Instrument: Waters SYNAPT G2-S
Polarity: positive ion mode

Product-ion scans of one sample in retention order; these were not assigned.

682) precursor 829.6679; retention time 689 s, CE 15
194.952 (73)
215.121 (69)
448.776 (93)
573.487 (61)
603.866 (72)
637.555 (68)
735.287 (60)
766.724 (84)
773.556 (76)
829.667 (100)

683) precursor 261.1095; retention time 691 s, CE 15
101.087 (56)
110.070 (44)
136.059 (100)
147.023 (62)
160.098 (59)
179.116 (59)
182.188 (54)
210.136 (90)
220.146 (54)
246.141 (85)

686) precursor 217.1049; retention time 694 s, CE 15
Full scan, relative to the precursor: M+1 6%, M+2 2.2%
135.068 (67)
137.040 (71)
141.825 (69)
150.102 (100)
150.806 (75)
160.114 (75)
175.115 (67)
176.089 (58)
202.974 (62)
217.106 (65)

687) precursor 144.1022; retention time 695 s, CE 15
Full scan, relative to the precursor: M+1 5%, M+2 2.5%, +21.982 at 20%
108.063 (68)
132.057 (96)
132.067 (64)
144.100 (100)

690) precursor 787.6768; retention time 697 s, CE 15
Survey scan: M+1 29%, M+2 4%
463.004 (8)
503.107 (9)
512.143 (9)
514.548 (12)
525.472 (7)
608.303 (8)
651.884 (9)
674.821 (9)
692.417 (10)
787.676 (100)

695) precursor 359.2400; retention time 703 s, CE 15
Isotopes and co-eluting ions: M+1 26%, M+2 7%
128.133 (6)
152.074 (8)
164.058 (6)
209.087 (4)
234.982 (9)
314.205 (7)
317.234 (5)
338.048 (4)
359.242 (100)

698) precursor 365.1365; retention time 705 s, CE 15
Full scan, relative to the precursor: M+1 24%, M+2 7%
133.889 (35)
162.942 (34)
173.109 (51)
181.054 (36)
182.796 (100)
199.920 (50)
244.176 (33)
298.821 (34)
302.108 (43)
319.152 (42)

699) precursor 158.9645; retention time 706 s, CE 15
122.072 (59)
134.098 (51)
140.108 (40)
143.075 (100)
147.080 (38)

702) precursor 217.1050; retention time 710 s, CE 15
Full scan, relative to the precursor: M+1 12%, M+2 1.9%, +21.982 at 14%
109.882 (57)
117.072 (45)
132.080 (100)
134.051 (47)
136.173 (87)
157.078 (79)
177.946 (60)
179.119 (53)
206.024 (92)
217.106 (55)

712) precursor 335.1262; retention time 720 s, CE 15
164.924 (58)
193.085 (97)
203.069 (48)
213.112 (100)
247.244 (61)
254.143 (81)
308.148 (65)
317.011 (45)
318.189 (45)

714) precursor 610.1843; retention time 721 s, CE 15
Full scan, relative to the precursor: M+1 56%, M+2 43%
147.066 (19)
221.086 (54)
266.998 (45)
281.049 (50)
282.050 (19)
326.966 (18)
355.071 (100)
356.066 (38)
400.986 (23)
401.984 (16)

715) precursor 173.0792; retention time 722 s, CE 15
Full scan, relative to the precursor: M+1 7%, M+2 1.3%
117.058 (51)
121.076 (37)
130.066 (86)
132.083 (49)
148.075 (37)
156.950 (100)
157.073 (92)
157.085 (39)
158.094 (59)
160.063 (76)

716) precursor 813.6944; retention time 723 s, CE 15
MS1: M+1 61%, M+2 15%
402.920 (7)
504.860 (10)
509.708 (7)
537.490 (8)
559.462 (10)
559.479 (10)
672.713 (10)
807.092 (7)
813.684 (100)
813.702 (86)

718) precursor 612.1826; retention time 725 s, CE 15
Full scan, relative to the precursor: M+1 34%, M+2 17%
222.087 (43)
223.081 (66)
267.000 (100)
282.052 (43)
355.071 (49)
356.073 (99)
357.071 (96)
358.067 (49)
416.042 (46)
537.098 (48)

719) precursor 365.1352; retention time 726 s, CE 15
198.129 (37)
322.170 (49)
326.966 (100)
337.082 (31)
346.798 (49)
347.156 (33)
365.133 (29)

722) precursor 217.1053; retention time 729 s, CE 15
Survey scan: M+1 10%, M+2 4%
102.103 (24)
114.069 (34)
118.064 (22)
124.024 (32)
135.094 (42)
135.902 (30)
161.105 (23)
175.032 (23)
203.090 (30)
217.104 (100)

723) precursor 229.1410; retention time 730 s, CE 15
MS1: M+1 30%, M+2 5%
117.056 (100)
118.065 (74)
129.048 (42)
148.090 (87)
157.075 (48)
158.095 (52)
187.062 (61)
187.085 (70)
189.115 (56)
215.130 (59)

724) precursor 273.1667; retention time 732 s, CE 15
133.833 (90)
136.115 (38)
150.055 (86)
157.087 (53)
157.105 (41)
210.913 (46)
231.083 (66)
232.129 (62)
273.163 (49)
273.170 (100)

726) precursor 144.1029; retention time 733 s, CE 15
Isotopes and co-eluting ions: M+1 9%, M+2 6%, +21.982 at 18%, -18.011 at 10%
101.958 (59)
102.065 (57)
103.957 (48)
107.970 (46)
110.137 (43)
133.983 (74)
134.884 (43)
137.863 (100)
138.856 (76)
144.102 (85)

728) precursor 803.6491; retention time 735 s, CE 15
227.027 (15)
285.239 (24)
329.752 (17)
429.274 (18)
461.365 (22)
533.454 (15)
682.838 (21)
732.870 (23)
785.584 (21)
803.643 (100)

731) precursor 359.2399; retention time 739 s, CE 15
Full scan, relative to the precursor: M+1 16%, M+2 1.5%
164.923 (3)
185.115 (5)
198.127 (4)
216.035 (3)
269.163 (3)
274.834 (5)
285.811 (4)
299.048 (4)
325.962 (4)
359.240 (100)

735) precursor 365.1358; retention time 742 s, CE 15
105.072 (51)
150.093 (77)
181.086 (54)
231.100 (46)
251.045 (40)
273.166 (51)
294.191 (49)
296.130 (100)
346.293 (43)

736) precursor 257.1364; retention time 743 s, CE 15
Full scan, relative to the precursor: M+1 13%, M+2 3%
121.091 (56)
146.072 (54)
149.138 (50)
160.116 (100)
172.099 (54)
175.121 (60)
188.097 (65)
200.081 (81)
211.752 (52)
217.119 (75)

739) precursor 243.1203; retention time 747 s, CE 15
121.090 (32)
129.046 (31)
143.025 (27)
154.056 (30)
161.107 (100)
162.103 (73)
165.070 (32)
200.125 (32)
202.119 (32)
232.826 (35)

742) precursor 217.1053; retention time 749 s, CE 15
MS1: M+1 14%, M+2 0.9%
112.029 (73)
154.106 (100)
158.084 (59)
160.162 (80)
160.940 (59)
165.085 (82)
175.105 (77)
179.929 (73)
190.880 (66)
199.037 (66)

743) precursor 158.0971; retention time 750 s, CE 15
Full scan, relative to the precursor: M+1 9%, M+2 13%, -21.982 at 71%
115.053 (39)
115.057 (70)
130.066 (43)
143.074 (29)
144.086 (50)
158.099 (100)

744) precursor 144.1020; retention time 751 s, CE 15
103.959 (37)
144.104 (100)

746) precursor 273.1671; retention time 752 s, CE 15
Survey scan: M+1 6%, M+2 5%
104.052 (50)
105.068 (37)
130.025 (48)
192.090 (46)
200.084 (49)
202.776 (29)
204.812 (39)
230.140 (60)
234.810 (29)
273.169 (100)

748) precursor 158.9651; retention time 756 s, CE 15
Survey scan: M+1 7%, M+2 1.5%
104.008 (78)
108.068 (100)
130.068 (64)
143.073 (84)
143.077 (21)
157.090 (53)

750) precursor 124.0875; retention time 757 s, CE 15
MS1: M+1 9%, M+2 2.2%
105.971 (14)
107.059 (20)
107.063 (12)
120.851 (15)
121.842 (20)
124.089 (100)

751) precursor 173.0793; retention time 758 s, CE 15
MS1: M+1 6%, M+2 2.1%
104.951 (55)
106.063 (45)
107.102 (48)
117.058 (48)
132.078 (44)
132.082 (86)
146.071 (63)
158.096 (100)
160.088 (95)
161.093 (70)

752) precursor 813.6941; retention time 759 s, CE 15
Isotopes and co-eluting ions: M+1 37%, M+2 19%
319.228 (3)
355.289 (3)
531.437 (9)
537.478 (4)
537.487 (3)
558.469 (4)
577.532 (3)
669.406 (3)
688.017 (3)
813.693 (100)

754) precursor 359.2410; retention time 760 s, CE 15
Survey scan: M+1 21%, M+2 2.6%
108.853 (8)
114.869 (6)
160.952 (6)
258.140 (7)
259.965 (8)
278.305 (7)
284.007 (6)
342.251 (7)
344.680 (9)
359.241 (100)

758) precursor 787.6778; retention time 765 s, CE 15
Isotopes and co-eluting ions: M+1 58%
158.964 (3)
498.346 (3)
509.457 (7)
531.442 (3)
544.975 (3)
545.450 (3)
546.457 (4)
670.581 (3)
771.707 (3)
787.677 (100)

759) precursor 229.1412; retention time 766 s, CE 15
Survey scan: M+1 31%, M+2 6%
107.059 (42)
109.081 (52)
128.062 (36)
146.061 (36)
169.076 (52)
171.082 (39)
174.131 (61)
186.079 (44)
212.069 (100)
229.139 (41)

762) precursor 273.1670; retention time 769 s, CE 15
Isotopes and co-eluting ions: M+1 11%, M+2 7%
140.128 (28)
145.125 (24)
152.004 (24)
165.092 (25)
176.971 (39)
212.997 (23)
237.059 (39)
252.143 (24)
259.142 (25)
273.167 (100)

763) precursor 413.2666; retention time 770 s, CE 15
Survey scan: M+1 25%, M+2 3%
160.116 (69)
199.812 (75)
231.134 (85)
275.940 (75)
341.211 (53)
345.304 (88)
372.173 (99)
375.172 (69)
377.388 (64)
413.272 (100)

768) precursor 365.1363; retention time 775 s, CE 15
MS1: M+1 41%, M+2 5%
180.079 (38)
188.058 (69)
239.017 (69)
279.239 (60)
325.986 (100)
365.131 (96)

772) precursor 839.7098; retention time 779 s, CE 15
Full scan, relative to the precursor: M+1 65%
339.008 (8)
374.116 (9)
436.268 (8)
506.305 (8)
583.465 (18)
585.488 (18)
597.479 (7)
778.435 (8)
793.473 (22)
839.707 (100)

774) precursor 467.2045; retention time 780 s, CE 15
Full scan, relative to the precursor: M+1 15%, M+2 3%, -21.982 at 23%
142.174 (15)
193.886 (21)
198.966 (48)
311.085 (16)
311.095 (17)
318.930 (15)
343.757 (15)
360.407 (22)
450.983 (23)
467.204 (100)

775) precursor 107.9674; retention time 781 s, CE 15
102.912 (100)
105.068 (93)

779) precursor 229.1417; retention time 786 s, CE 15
118.070 (28)
144.083 (46)
149.069 (66)
150.086 (44)
161.096 (52)
172.087 (40)
189.111 (98)
198.044 (47)
213.117 (29)
229.145 (100)

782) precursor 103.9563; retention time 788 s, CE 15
102.797 (46)
102.848 (39)
104.041 (100)

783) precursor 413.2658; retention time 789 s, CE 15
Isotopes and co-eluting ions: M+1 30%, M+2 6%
148.924 (32)
213.118 (42)
301.139 (50)
319.196 (32)
336.388 (30)
370.240 (68)
371.164 (100)
372.165 (30)
373.167 (60)
390.015 (76)

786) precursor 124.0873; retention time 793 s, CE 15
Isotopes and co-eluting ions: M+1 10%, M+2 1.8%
102.066 (27)
108.061 (58)
108.876 (75)
109.131 (100)
122.014 (29)
124.089 (83)

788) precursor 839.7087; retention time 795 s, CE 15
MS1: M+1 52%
106.953 (2)
216.922 (2)
313.838 (3)
318.884 (2)
535.465 (2)
535.666 (2)
536.484 (2)
585.481 (3)
813.548 (3)
839.709 (100)

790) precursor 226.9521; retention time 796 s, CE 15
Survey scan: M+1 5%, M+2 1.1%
104.923 (32)
117.937 (37)
118.036 (33)
148.086 (100)
175.106 (44)
175.192 (39)
185.096 (34)
192.836 (32)
198.036 (33)
213.108 (41)

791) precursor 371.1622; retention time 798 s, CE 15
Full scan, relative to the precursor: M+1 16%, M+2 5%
207.121 (22)
226.080 (25)
227.081 (21)
240.135 (36)
244.117 (21)
258.164 (29)
300.121 (18)
307.018 (40)
325.975 (51)
371.165 (100)

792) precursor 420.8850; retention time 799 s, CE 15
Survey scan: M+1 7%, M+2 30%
158.963 (100)
160.127 (43)
185.103 (36)
226.954 (35)
242.173 (33)
257.088 (35)
321.150 (36)
338.193 (63)
339.156 (52)
378.224 (52)

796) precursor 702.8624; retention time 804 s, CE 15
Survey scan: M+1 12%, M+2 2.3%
170.930 (33)
186.923 (36)
214.917 (100)
344.878 (43)
433.752 (34)
474.834 (47)
493.425 (54)
603.939 (34)
614.169 (76)
691.734 (39)

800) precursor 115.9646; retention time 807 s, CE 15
108.782 (100)

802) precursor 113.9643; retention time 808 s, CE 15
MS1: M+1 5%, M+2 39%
100.094 (100)
101.871 (49)
102.041 (49)
105.851 (54)
107.000 (59)

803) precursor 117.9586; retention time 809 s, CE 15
110.196 (100)
112.966 (41)

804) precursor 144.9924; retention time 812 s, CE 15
101.194 (91)
115.054 (100)

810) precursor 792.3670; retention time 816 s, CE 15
479.738 (69)
504.678 (59)
538.898 (60)
682.927 (70)
700.720 (100)
758.810 (64)
773.190 (74)
781.936 (85)
790.028 (69)
792.376 (84)

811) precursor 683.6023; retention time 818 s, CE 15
211.143 (62)
216.090 (49)
309.673 (39)
314.341 (100)
337.079 (42)
403.201 (55)
451.042 (44)
517.414 (41)
561.320 (50)
611.158 (40)

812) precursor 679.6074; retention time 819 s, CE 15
102.056 (43)
355.834 (44)
383.164 (35)
470.130 (46)
482.205 (44)
496.512 (62)
539.679 (44)
563.555 (56)
600.925 (100)
604.223 (46)

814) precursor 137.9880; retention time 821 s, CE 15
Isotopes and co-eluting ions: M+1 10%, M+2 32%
109.073 (30)
113.937 (26)
116.933 (100)
125.144 (26)
126.005 (28)

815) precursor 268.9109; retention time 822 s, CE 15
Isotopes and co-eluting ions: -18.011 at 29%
132.905 (100)
133.988 (35)
166.894 (41)
182.935 (39)
188.866 (32)
192.908 (76)
199.867 (42)
207.997 (65)
220.886 (52)
228.895 (36)

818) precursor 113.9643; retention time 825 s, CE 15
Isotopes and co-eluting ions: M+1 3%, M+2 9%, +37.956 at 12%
105.262 (76)
105.419 (92)
108.544 (100)
